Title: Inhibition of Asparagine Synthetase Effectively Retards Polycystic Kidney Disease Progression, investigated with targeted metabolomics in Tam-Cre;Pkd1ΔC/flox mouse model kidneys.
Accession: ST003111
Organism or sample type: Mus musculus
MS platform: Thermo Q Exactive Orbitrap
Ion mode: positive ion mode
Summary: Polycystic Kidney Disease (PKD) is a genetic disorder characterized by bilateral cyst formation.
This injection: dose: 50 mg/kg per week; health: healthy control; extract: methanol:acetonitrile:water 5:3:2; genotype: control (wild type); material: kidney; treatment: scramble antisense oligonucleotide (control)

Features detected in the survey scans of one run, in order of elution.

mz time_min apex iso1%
87.081 0.66 2.5e5 -
108.012 0.66 2.2e5 -
490.177 0.67 1.3e6 -
143.081 0.67 9.9e5 -
326.108 0.67 5.6e5 -
432.171 0.67 3.7e5 -
324.059 0.67 3.5e5 -
171.076 0.67 3.4e5 -
527.158 0.67 2.7e5 -
127.039 0.67 2.5e5 -
237.181 0.67 1.5e5 -
259.092 0.67 1.8e6 -
189.123 0.67 1.6e6 -
186.054 0.67 1.2e6 -
134.118 0.67 1.1e6 -
310.113 0.67 6.4e5 -
244.093 0.67 3.1e5 -
274.092 0.67 2.4e5 -
220.082 0.67 2.2e5 -
161.092 0.67 1.8e5 -
263.171 0.68 1.5e6 -
116.046 0.68 6.5e5 -
460.202 0.68 6.2e5 -
117.074 0.68 5.6e5 -
386.026 0.68 4.1e5 -
101.060 0.68 3.1e5 -
244.079 0.68 2.2e5 -
217.129 0.68 1.7e6 -
139.050 0.68 1.3e6 -
187.108 0.68 1.3e6 -
655.154 0.68 1.2e6 -
226.082 0.68 1.2e6 -
217.155 0.68 1.2e6 -
385.129 0.68 1.2e6 -
130.123 0.68 1.1e6 -
346.047 0.68 1.1e6 -
304.150 0.68 1.0e6 -
277.103 0.68 1.0e6 -
191.121 0.68 9.8e5 -
175.108 0.68 9.1e5 -
